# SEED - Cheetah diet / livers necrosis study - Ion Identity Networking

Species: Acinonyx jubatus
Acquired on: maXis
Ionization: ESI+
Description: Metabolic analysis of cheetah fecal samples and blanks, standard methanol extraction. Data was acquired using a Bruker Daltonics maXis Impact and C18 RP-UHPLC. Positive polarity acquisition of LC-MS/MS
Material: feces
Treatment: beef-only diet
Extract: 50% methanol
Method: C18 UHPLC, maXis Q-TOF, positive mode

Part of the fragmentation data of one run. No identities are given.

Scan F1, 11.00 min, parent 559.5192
# ++++ >50%
559.5168
# ++ 5-20%
330.8436

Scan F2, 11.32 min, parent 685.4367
# ++++ >50%
685.4357
# + <5%
685.3051

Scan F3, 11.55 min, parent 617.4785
# ++++ >50%
559.5159
# +++ 20-50%
560.5207
# ++ 5-20%
615.5842 / 561.5201 / 558.0201 / 540.0052 / 477.9975 / 393.9720
# + <5%
475.9951 / 455.9874

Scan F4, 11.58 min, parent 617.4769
# ++++ >50%
559.5184
# +++ 20-50%
560.5210
# ++ 5-20%
615.5806 / 561.5295 / 540.0086 / 477.9882
# + <5%
475.9975 / 455.9857 / 393.9745 / 331.9539

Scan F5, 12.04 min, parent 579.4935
# ++++ >50%
579.4971
# ++ 5-20%
577.3890 / 576.4214 / 216.9233 / 80.9497
# + <5%
284.9709

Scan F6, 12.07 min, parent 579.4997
# ++++ >50%
579.4982
# ++ 5-20%
576.4133 / 226.9504 / 216.9212 / 208.8935 / 158.9646
# + <5%
218.9199 / 175.0361

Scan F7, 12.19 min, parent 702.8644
# ++++ >50%
226.9518
# +++ 20-50%
158.9647
# ++ 5-20%
362.9251 / 280.8940 / 90.9757
# + <5%
238.9069 / 216.9318 / 200.9575
